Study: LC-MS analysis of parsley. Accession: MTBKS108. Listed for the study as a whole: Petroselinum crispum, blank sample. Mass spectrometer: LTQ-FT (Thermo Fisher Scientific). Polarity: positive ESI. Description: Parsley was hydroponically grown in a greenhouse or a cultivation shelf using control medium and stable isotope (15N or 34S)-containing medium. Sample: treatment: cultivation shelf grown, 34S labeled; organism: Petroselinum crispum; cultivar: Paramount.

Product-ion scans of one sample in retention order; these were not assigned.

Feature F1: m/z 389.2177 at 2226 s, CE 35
149.1349 / 4
163.1492 / 7
173.0157 / 13
191.0865 / 37
209.1068 / 19
227.1224 / 100
232.9611 / 2
357.1865 / 3
371.3293 / 18
372.3873 / 4

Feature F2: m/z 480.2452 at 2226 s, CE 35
146.0145 / 39
279.0683 / 21
280.9212 / 6
317.2983 / 38
318.1582 / 100
392.0572 / 5
408.1120 / 7
435.3318 / 5
436.5066 / 11
462.2839 / 20

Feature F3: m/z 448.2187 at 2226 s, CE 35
182.9041 / 27
200.0918 / 26
223.1514 / 100
255.2542 / 28
286.3248 / 80
292.1924 / 26
301.2116 / 49
315.2894 / 50
372.7014 / 30
404.3302 / 28

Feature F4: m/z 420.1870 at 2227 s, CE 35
132.9618 / 9
223.1494 / 20
252.8166 / 9
258.9999 / 61
270.9300 / 22
288.0918 / 10
294.9895 / 100
377.3129 / 17
402.3866 / 44
403.2626 / 56

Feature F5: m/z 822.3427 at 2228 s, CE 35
480.3451 / 32
620.8012 / 57
689.8326 / 44
701.2347 / 40
736.4647 / 71
751.4686 / 100
756.0755 / 42
778.3492 / 57
789.6675 / 34
803.2073 / 54

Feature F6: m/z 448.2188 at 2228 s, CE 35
223.0224 / 56
259.1374 / 41
301.1102 / 31
316.0303 / 21
325.1119 / 43
370.4323 / 30
404.2737 / 33
417.8228 / 52
430.3306 / 100
434.1504 / 35

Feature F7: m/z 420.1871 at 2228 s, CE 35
222.9157 / 28
241.2803 / 9
258.1782 / 11
258.9317 / 53
270.9233 / 16
271.8835 / 7
295.0389 / 100
296.0018 / 18
377.3423 / 13
402.6947 / 77

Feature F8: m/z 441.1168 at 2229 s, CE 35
192.0943 / 9
278.9645 / 12
307.0844 / 5
309.1886 / 100
375.2629 / 12
393.3294 / 5
396.2584 / 24
397.2979 / 5
405.1107 / 13
423.4096 / 21

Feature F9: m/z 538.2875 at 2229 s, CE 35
375.6776 / 22
382.2354 / 17
403.3121 / 17
425.3096 / 33
474.9930 / 25
494.5566 / 26
495.3445 / 17
502.3959 / 22
520.2599 / 100
529.3032 / 36

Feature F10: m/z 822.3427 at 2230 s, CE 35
396.3462 / 68
437.2734 / 48
557.5515 / 100
621.2260 / 34
684.8668 / 53
690.5707 / 42
764.7470 / 36
769.5788 / 95
790.0425 / 44
804.5506 / 87

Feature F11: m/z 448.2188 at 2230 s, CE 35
223.1923 / 52
295.0715 / 35
301.2639 / 65
316.3186 / 39
317.1889 / 23
325.0298 / 23
345.3384 / 21
419.1063 / 20
427.9971 / 30
430.2949 / 100

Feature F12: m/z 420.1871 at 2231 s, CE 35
222.9889 / 35
224.1268 / 19
259.0264 / 53
274.1530 / 8
294.3232 / 17
294.9474 / 100
295.8189 / 36
403.2936 / 51
404.0088 / 7
411.7305 / 6

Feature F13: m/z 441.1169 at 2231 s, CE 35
235.2028 / 3
279.1726 / 7
309.1450 / 100
319.2322 / 6
368.8960 / 4
396.2793 / 8
403.2377 / 4
405.1102 / 7
422.2943 / 4
423.2674 / 9

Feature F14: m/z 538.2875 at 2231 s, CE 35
181.0220 / 27
306.2418 / 32
310.3372 / 31
343.2237 / 41
376.1845 / 84
407.1994 / 36
494.1815 / 64
520.3239 / 100
521.0620 / 73
521.8450 / 45

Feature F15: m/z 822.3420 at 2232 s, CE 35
554.1168 / 39
557.7273 / 72
656.4339 / 35
660.4737 / 42
689.2310 / 72
690.4019 / 55
726.3922 / 57
778.4582 / 100
779.2827 / 37
802.3515 / 91

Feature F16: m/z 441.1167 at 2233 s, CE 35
309.1388 / 100
326.8294 / 7
375.9621 / 6
395.2422 / 5
396.2845 / 9
404.4006 / 6
405.2501 / 9
411.1811 / 11
422.2334 / 14
423.3284 / 24

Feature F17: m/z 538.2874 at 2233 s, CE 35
208.9752 / 15
272.1441 / 24
343.2207 / 12
361.3907 / 13
482.0193 / 26
483.4084 / 17
485.2849 / 15
511.4177 / 13
520.2377 / 100
520.8938 / 16

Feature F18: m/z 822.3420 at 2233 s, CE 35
631.6310 / 13
665.9250 / 28
704.2991 / 21
744.6702 / 19
748.5184 / 19
751.0972 / 23
752.0634 / 100
775.0657 / 22
801.0234 / 25
805.3535 / 21

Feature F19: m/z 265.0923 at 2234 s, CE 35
90.9948 / 2
145.0226 / 3
175.0377 / 5
229.0320 / 8
247.1133 / 100

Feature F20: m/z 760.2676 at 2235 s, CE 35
287.1042 / 100
288.1409 / 79
289.1353 / 66
531.1638 / 8
558.2328 / 15
692.2670 / 13
714.1288 / 12
723.4014 / 9
736.7593 / 16
742.4097 / 44

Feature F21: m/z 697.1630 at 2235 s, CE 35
287.1154 / 100
329.1475 / 6
449.1119 / 71
517.2326 / 7
535.0825 / 23

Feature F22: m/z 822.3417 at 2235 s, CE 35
665.5084 / 57
751.2519 / 60
752.2087 / 100
752.8217 / 35
756.5338 / 37
765.7296 / 36
770.8451 / 44
779.4141 / 70
784.1521 / 34
805.3161 / 33

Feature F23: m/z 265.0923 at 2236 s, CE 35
90.9242 / 2
145.0742 / 2
163.0647 / 3
175.0903 / 4
219.1200 / 4
228.9613 / 10
247.1395 / 100

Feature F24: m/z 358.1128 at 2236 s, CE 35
191.0176 / 4
196.0981 / 4
251.2206 / 3
299.0634 / 2
314.3882 / 2
322.2444 / 13
329.2517 / 3
330.0344 / 2
340.1741 / 100

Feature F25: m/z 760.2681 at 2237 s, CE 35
287.2114 / 100
288.1815 / 80
289.1372 / 70
356.9080 / 14
558.6874 / 18
597.2147 / 8
619.3105 / 10
692.8078 / 10
741.4362 / 21
742.2411 / 13

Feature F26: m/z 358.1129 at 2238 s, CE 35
260.2075 / 2
266.1118 / 2
274.1270 / 3
294.1007 / 3
319.7841 / 2
322.2365 / 23
339.6945 / 37
340.3244 / 100

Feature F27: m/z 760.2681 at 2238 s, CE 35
287.7883 / 43
289.0609 / 26
441.1115 / 28
559.3923 / 28
580.6214 / 36
598.3480 / 26
646.3386 / 53
648.5152 / 28
725.4437 / 34
743.4734 / 100

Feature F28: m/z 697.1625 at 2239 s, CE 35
287.1135 / 100
329.1436 / 6
449.1293 / 61
517.2338 / 7
535.0722 / 21

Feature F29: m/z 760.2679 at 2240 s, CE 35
287.3247 / 98
288.1369 / 100
289.1428 / 60
357.8074 / 12
558.2267 / 9
580.2781 / 9
627.3074 / 8
694.1460 / 8
697.3959 / 13
741.4858 / 33

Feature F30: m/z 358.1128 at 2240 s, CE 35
227.1521 / 2
322.2014 / 14
340.1248 / 100
349.1977 / 6

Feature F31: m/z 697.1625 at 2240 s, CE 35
287.1374 / 100
329.1582 / 6
449.1448 / 66
517.1800 / 7
535.0604 / 25

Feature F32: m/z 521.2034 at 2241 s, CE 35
333.2855 / 9
341.2319 / 12
345.2375 / 78
397.7580 / 15
413.3785 / 20
415.2786 / 15
417.1707 / 9
441.0396 / 12
485.2710 / 10
503.2763 / 100

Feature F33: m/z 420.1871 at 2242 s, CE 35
223.0270 / 44
252.8308 / 6
258.0924 / 5
258.8750 / 49
271.0087 / 21
288.2137 / 6
294.9391 / 100
401.1609 / 6
402.0841 / 16
402.8078 / 32

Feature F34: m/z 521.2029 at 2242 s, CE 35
329.3882 / 9
341.1559 / 9
345.2679 / 75
359.3212 / 8
398.2654 / 10
432.1436 / 8
454.2148 / 11
485.2725 / 8
502.7514 / 13
503.3797 / 100

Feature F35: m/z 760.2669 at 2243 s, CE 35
316.2509 / 23
358.7845 / 19
411.0128 / 18
462.1632 / 19
472.1655 / 18
637.4588 / 19
716.4064 / 25
717.3618 / 26
742.0086 / 100
743.0904 / 44

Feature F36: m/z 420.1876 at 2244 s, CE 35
223.0461 / 66
240.2758 / 10
240.8991 / 26
252.8743 / 8
259.1260 / 18
270.8936 / 35
288.1869 / 13
295.1101 / 100
402.2320 / 59
403.0221 / 26

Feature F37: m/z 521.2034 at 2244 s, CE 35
209.9319 / 21
272.2209 / 15
319.1340 / 35
341.3390 / 14
345.3862 / 100
354.4286 / 21
373.4342 / 18
392.4014 / 17
461.3058 / 19
503.3578 / 38

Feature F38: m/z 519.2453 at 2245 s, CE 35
246.9091 / 16
271.0232 / 26
283.1494 / 13
306.8688 / 100
311.1853 / 11
313.0976 / 14
328.7629 / 14
387.2310 / 14
473.2426 / 9
501.1992 / 94

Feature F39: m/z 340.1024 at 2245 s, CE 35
250.1401 / 3
258.1670 / 4
262.1952 / 3
276.1163 / 6
304.2121 / 5
322.0942 / 100

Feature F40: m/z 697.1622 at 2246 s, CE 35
287.0655 / 100
288.0629 / 77
289.0491 / 59
449.0869 / 37
450.1725 / 41
451.2147 / 77
519.2097 / 9
535.0873 / 10
536.1675 / 12
537.1597 / 35

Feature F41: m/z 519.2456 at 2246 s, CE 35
246.8386 / 42
270.9366 / 23
306.9255 / 31
420.0549 / 12
432.2592 / 12
476.6723 / 17
483.5612 / 36
494.7371 / 11
501.2490 / 100
502.3561 / 11

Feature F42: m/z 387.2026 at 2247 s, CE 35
167.0457 / 27
193.0919 / 13
207.0528 / 100
225.2463 / 24
305.9810 / 9
343.1464 / 16
347.0814 / 12
351.1241 / 15
364.8581 / 14
369.1643 / 58

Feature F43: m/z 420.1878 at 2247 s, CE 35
205.0422 / 10
223.0334 / 47
241.0423 / 16
252.8644 / 8
258.9237 / 46
270.8867 / 12
288.2600 / 8
295.0174 / 100
330.2458 / 8
402.3368 / 59

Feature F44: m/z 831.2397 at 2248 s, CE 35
286.0853 / 9
301.1026 / 100

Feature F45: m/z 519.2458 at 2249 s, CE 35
306.9551 / 62
326.1852 / 20
340.4178 / 31
343.3745 / 44
357.1533 / 30
445.5309 / 33
462.1255 / 22
475.5692 / 24
501.2357 / 100
510.0377 / 32

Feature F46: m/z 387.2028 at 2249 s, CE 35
148.8441 / 15
166.9988 / 23
207.0383 / 100
225.1079 / 64
253.0631 / 8
323.3680 / 7
343.3110 / 21
355.3974 / 8
369.1919 / 67
370.3611 / 11

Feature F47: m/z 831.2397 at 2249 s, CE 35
286.0559 / 8
301.1448 / 100
302.1175 / 9

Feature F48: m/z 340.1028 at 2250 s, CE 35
233.1427 / 2
250.1604 / 3
258.1639 / 3
262.0846 / 3
276.1328 / 8
294.2466 / 2
304.1895 / 5
322.0574 / 100

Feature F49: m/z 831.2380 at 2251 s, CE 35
286.1664 / 9
301.0921 / 100

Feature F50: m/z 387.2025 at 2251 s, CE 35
161.1488 / 8
166.9943 / 10
189.2054 / 11
207.1321 / 100
225.0889 / 39
340.7719 / 9
343.2472 / 8
355.4329 / 5
369.2738 / 44
370.3483 / 8

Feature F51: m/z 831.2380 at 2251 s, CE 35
286.0975 / 8
301.1434 / 100
302.1135 / 10

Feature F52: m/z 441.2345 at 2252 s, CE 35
192.9033 / 41
240.0707 / 48
286.2682 / 100
294.3380 / 44
309.1230 / 41
375.7385 / 72
383.0510 / 46
396.2968 / 45
404.3661 / 92
423.3058 / 70

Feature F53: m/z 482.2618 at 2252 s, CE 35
153.1037 / 23
248.8409 / 21
307.1851 / 96
357.8165 / 32
367.4202 / 22
384.7555 / 21
391.2912 / 22
446.4365 / 20
457.8529 / 25
464.0015 / 100

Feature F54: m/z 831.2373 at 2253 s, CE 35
286.1191 / 9
301.0647 / 100

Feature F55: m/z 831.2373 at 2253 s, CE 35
258.1805 / 2
286.0854 / 9
301.1108 / 100
302.1306 / 11

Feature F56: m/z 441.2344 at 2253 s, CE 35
240.1581 / 100
275.1098 / 31
279.3409 / 44
366.7195 / 33
369.1651 / 38
370.1982 / 47
396.2668 / 81
405.1049 / 29
410.1431 / 31
422.8295 / 29

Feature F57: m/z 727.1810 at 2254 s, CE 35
271.1014 / 50
317.1082 / 80
359.2007 / 3
433.1333 / 100
479.1703 / 86
547.2737 / 4
565.2319 / 23
595.1443 / 81

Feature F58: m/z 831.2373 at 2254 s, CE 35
258.1546 / 2
286.0631 / 10
287.1274 / 5
301.0912 / 100
302.1122 / 70
303.1379 / 11

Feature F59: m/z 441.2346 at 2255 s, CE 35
219.0007 / 33
240.1044 / 33
293.0669 / 27
306.2745 / 37
371.0607 / 37
375.7224 / 47
397.8617 / 29
400.2628 / 29
423.4685 / 100
435.0894 / 31

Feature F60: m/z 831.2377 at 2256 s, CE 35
258.0768 / 2
286.1045 / 9
287.1239 / 6
301.1215 / 100
302.1355 / 67
303.2112 / 12

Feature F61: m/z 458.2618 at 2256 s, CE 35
288.1074 / 10
289.2560 / 4
306.2356 / 100
341.1807 / 5
383.1137 / 6
394.3881 / 4
414.2317 / 4
415.3790 / 13
440.2869 / 25
449.2426 / 9

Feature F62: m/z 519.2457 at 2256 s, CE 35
271.1290 / 28
283.0856 / 35
308.3491 / 33
353.8113 / 35
388.1868 / 36
391.3648 / 36
459.1870 / 61
477.4428 / 74
484.0100 / 33
502.4650 / 100

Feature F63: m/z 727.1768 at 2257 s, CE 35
271.1801 / 42
317.1492 / 100
359.1273 / 4
433.1387 / 80
479.1891 / 98
547.1393 / 5
565.1529 / 25
595.2199 / 64

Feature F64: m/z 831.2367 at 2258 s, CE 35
258.0684 / 2
286.1099 / 10
287.1134 / 6
301.1411 / 100
302.1407 / 64
303.1057 / 11

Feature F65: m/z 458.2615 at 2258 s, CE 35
288.1502 / 8
288.9719 / 7
306.2584 / 100
316.2862 / 4
377.7401 / 5
393.7487 / 7
415.2540 / 17
422.3724 / 6
439.7628 / 6
440.5083 / 17

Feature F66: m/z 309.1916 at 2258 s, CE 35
146.9915 / 97
165.0661 / 33
220.9711 / 19
245.1356 / 18
251.2534 / 21
263.2443 / 19
273.1385 / 26
281.1858 / 24
290.3250 / 41
291.1852 / 100

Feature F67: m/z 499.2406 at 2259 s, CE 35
294.8399 / 4
323.1837 / 100
367.1068 / 8
410.2454 / 5
417.8092 / 5
446.4489 / 4
462.4977 / 7
470.8894 / 5
479.4576 / 5
481.2028 / 11

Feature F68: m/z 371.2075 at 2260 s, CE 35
191.0927 / 17
202.9999 / 33
209.0781 / 100
225.1831 / 13
233.0969 / 26
255.2633 / 9
327.1141 / 9
333.2767 / 9
341.1282 / 14
353.2417 / 58

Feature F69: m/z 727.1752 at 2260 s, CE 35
271.0835 / 15
317.1216 / 91
359.2255 / 4
433.1831 / 30
479.1311 / 100
547.2017 / 6
565.1030 / 27
595.1310 / 26

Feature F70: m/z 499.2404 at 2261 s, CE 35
160.9521 / 5
279.0944 / 4
323.1891 / 100
331.2130 / 4
337.0281 / 8
367.2284 / 8
373.3044 / 6
454.8307 / 6
481.3094 / 17
482.4528 / 6

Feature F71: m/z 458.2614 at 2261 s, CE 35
270.1667 / 7
272.1372 / 7
288.2278 / 27
289.0971 / 9
296.2018 / 8
306.2434 / 100
414.4268 / 47
415.3794 / 34
440.5092 / 48
452.3708 / 7

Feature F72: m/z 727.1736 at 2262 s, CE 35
271.1150 / 6
302.2376 / 2
317.1982 / 100
359.2142 / 5
433.1991 / 12
479.1151 / 96
547.2525 / 8
565.0843 / 28
595.1493 / 10

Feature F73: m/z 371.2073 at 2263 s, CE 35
153.0752 / 9
191.2358 / 6
203.1134 / 9
209.1248 / 100
225.1470 / 5
297.2076 / 5
315.1588 / 4
342.6857 / 7
353.2491 / 42
356.2754 / 5

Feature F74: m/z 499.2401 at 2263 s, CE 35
182.0918 / 6
251.0140 / 6
323.2147 / 100
335.2800 / 15
366.3978 / 15
367.1584 / 7
421.2373 / 7
435.0695 / 10
452.7349 / 6
481.3778 / 26

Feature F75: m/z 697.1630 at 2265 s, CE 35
287.1059 / 100
329.1229 / 6
449.1755 / 65
517.2272 / 5
535.1472 / 21
679.2562 / 3

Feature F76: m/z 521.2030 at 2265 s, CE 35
274.3176 / 6
345.3426 / 100
379.0785 / 7
417.2048 / 41
434.4294 / 24
435.2121 / 23
461.3749 / 6
477.3220 / 96
490.8774 / 7
503.1823 / 31

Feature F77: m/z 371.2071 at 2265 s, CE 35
209.1109 / 82
224.9453 / 11
248.9536 / 9
264.0090 / 11
300.8387 / 18
316.3529 / 7
335.4092 / 7
346.7597 / 7
353.1130 / 100
356.2645 / 17

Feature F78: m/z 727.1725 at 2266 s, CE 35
317.1335 / 100
318.1329 / 67
319.1475 / 47
360.1578 / 7
479.1318 / 34
480.0809 / 55
481.1104 / 64
565.0905 / 6
566.0767 / 20
567.1552 / 24

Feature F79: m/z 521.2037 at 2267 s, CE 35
340.9979 / 38
345.2312 / 84
349.4097 / 9
359.3046 / 30
398.1796 / 15
417.1100 / 36
434.2945 / 68
477.3813 / 100
486.7556 / 29
503.3669 / 67

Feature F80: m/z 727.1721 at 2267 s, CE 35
317.1157 / 100
318.1373 / 72
319.1119 / 68
361.1962 / 7
479.0987 / 41
480.1182 / 46
481.1845 / 89
549.2755 / 10
566.2421 / 15
567.1909 / 26

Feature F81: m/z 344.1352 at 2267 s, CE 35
146.9205 / 6
162.9485 / 2
164.8845 / 66
308.9081 / 5
325.3481 / 9
326.0408 / 12
326.7967 / 100

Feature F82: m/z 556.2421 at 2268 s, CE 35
311.2430 / 6
323.1848 / 8
341.1637 / 38
358.8734 / 17
452.3148 / 9
470.2424 / 27
475.5040 / 5
520.3282 / 20
521.0177 / 100
538.3041 / 16

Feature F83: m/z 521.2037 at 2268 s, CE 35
274.2147 / 29
324.2400 / 26
342.0175 / 32
345.3912 / 26
346.3188 / 100
359.2826 / 46
360.3008 / 45
417.0824 / 33
478.2559 / 43
504.3419 / 54

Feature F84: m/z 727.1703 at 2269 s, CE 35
317.1345 / 98
318.1359 / 93
359.1749 / 8
360.2370 / 8
479.1507 / 45
480.0923 / 100
547.3337 / 5
548.1995 / 10
565.2476 / 13
566.1548 / 31

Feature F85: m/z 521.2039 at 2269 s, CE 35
341.0341 / 11
345.3685 / 100
359.3097 / 17
417.3938 / 13
434.2670 / 28
461.5085 / 13
477.2903 / 69
478.6896 / 14
500.4742 / 18
503.3718 / 55

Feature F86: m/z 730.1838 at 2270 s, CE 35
317.1506 / 100
318.1426 / 73
319.1400 / 71
361.2603 / 8
479.1282 / 41
480.1321 / 50
481.1355 / 99
549.1786 / 13
566.2812 / 17
567.1397 / 40

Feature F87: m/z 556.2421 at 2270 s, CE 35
323.2382 / 14
341.1400 / 54
393.2877 / 11
452.3099 / 20
470.2424 / 22
475.2473 / 15
503.1249 / 13
520.8004 / 100
537.2593 / 17
538.1733 / 14

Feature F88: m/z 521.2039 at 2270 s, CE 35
273.1287 / 21
341.6971 / 26
346.3181 / 37
359.3209 / 18
360.1874 / 74
391.1204 / 22
441.0162 / 34
486.4314 / 27
491.4092 / 22
504.3256 / 100

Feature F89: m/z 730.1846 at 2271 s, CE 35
317.1335 / 98
318.1581 / 74
319.1783 / 72
361.1645 / 8
479.1356 / 43
480.1514 / 51
481.1570 / 100
549.3035 / 11
566.1643 / 13
567.1226 / 39

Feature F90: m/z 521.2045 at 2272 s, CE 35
183.1577 / 36
325.1979 / 31
332.2141 / 35
345.1562 / 50
346.3528 / 56
360.2758 / 60
478.3073 / 79
480.3100 / 29
504.3206 / 100
513.4452 / 29

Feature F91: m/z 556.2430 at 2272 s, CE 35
311.2082 / 17
341.0872 / 53
358.4294 / 10
452.3395 / 31
470.2219 / 50
471.4255 / 18
510.2206 / 8
520.8534 / 100
537.1004 / 10
538.2672 / 25

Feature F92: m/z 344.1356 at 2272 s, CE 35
147.0173 / 15
164.9493 / 100
182.0476 / 5
299.1933 / 2
309.0724 / 6
326.3265 / 44
326.9437 / 85

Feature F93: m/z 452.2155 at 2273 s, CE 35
270.1695 / 57
288.1978 / 100
297.3009 / 9
306.1965 / 20
343.0165 / 39
371.0388 / 9
389.1958 / 15
390.1472 / 19
407.0518 / 12
434.2831 / 68

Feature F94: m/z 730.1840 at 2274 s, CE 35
317.1560 / 99
318.1410 / 70
319.1161 / 70
359.1332 / 8
479.1201 / 40
480.1277 / 46
481.1320 / 100
549.3010 / 12
566.1603 / 12
567.1036 / 36

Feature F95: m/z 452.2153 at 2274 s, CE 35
267.0736 / 9
270.1226 / 36
288.2354 / 100
306.1709 / 62
368.8662 / 9
416.8078 / 20
424.4415 / 17
434.5168 / 19
435.2260 / 11
443.7966 / 23

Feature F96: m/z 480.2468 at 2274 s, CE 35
150.9627 / 14
230.8535 / 4
249.0191 / 8
276.9628 / 6
317.0721 / 46
318.2075 / 100
399.1622 / 6
417.0586 / 8
462.2589 / 10

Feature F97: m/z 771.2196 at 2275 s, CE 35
271.0800 / 100

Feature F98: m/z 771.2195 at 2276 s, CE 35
271.0493 / 100

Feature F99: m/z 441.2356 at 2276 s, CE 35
157.1759 / 16
193.2304 / 22
367.0025 / 30
370.0533 / 51
371.3206 / 16
375.0632 / 17
397.3883 / 35
413.2926 / 59
423.2296 / 100
424.1931 / 24

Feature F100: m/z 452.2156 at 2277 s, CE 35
163.1109 / 12
270.2210 / 52
288.2864 / 100
306.2402 / 18
350.1104 / 11
361.2501 / 24
389.3100 / 12
403.3429 / 10
416.1951 / 11
434.3987 / 38

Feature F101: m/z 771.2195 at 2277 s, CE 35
271.0907 / 100
272.1754 / 11

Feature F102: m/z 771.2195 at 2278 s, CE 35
271.0949 / 100

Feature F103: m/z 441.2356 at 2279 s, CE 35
191.0676 / 34
257.1556 / 37
308.9667 / 54
367.8182 / 39
375.0710 / 48
384.1524 / 53
408.2235 / 51
409.3543 / 73
423.1749 / 100
427.0685 / 48

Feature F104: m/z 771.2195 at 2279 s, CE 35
271.0964 / 100
272.1695 / 11

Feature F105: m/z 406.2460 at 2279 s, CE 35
199.1898 / 9
209.1769 / 100
227.1786 / 24
231.0781 / 23
297.2085 / 8
349.3098 / 15
369.2929 / 6
379.2357 / 6
388.1707 / 60
389.0312 / 19

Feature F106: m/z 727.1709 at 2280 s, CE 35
302.2363 / 2
317.1560 / 100
359.1827 / 8
479.0925 / 69
547.1827 / 7
565.1383 / 19

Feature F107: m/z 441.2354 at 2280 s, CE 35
286.1673 / 16
309.0979 / 14
338.1592 / 17
361.0019 / 20
370.0954 / 24
375.2033 / 32
377.0513 / 17
383.1436 / 16
395.4046 / 23
423.3484 / 100

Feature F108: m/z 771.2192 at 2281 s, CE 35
271.0557 / 100
272.0483 / 10

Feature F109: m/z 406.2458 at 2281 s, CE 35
198.9801 / 7
209.1382 / 100
226.9881 / 35
231.0986 / 21
349.3586 / 10
361.0295 / 8
385.2893 / 5
388.3544 / 40
389.2651 / 9
397.1749 / 6

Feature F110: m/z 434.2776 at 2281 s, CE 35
150.9969 / 10
173.0809 / 10
191.1354 / 15
209.1700 / 100
227.1355 / 39
240.2947 / 7
355.2657 / 17
368.2848 / 7
389.1386 / 8
416.3704 / 33

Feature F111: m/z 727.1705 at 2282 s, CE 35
302.2266 / 2
317.1575 / 100
359.2483 / 8
479.1064 / 68
547.2471 / 7
565.0540 / 19

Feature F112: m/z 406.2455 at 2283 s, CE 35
209.1971 / 100
227.0576 / 37
231.0227 / 22
343.3186 / 8
349.3087 / 9
361.0909 / 7
387.3967 / 7
388.3466 / 35
389.1067 / 9
396.7401 / 11

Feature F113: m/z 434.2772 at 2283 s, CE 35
133.1072 / 5
150.9732 / 9
167.1822 / 5
173.1261 / 8
175.0720 / 5
191.1758 / 10
209.1197 / 100
227.0596 / 40
355.2581 / 11
416.2540 / 27

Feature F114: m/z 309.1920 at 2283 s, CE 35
146.9607 / 39
165.0403 / 15
263.1320 / 27
281.0530 / 27
281.8413 / 12
291.1866 / 100
294.0810 / 11
295.0791 / 15
299.9624 / 12
300.7040 / 14

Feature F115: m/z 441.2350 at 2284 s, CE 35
148.9527 / 13
194.1065 / 28
298.1738 / 21
315.9305 / 5
340.1577 / 16
368.0414 / 5
372.3557 / 8
406.1788 / 13
424.0595 / 100
425.0050 / 7

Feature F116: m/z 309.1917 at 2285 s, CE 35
128.9698 / 39
146.9292 / 69
165.0357 / 44
208.8040 / 14
260.0329 / 19
263.1681 / 17
277.0029 / 26
281.2794 / 31
291.2203 / 100
294.2516 / 18

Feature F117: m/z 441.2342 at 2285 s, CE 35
148.9112 / 5
194.2413 / 16
298.1177 / 32
316.1005 / 6
340.1128 / 19
368.1126 / 5
372.0995 / 8
388.3907 / 7
394.2205 / 17
424.1896 / 100

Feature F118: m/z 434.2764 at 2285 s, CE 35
167.1595 / 11
175.1709 / 10
186.0857 / 18
209.1212 / 100
227.1350 / 37
240.2552 / 19
271.1379 / 11
368.2987 / 16
390.2083 / 13
416.3488 / 59
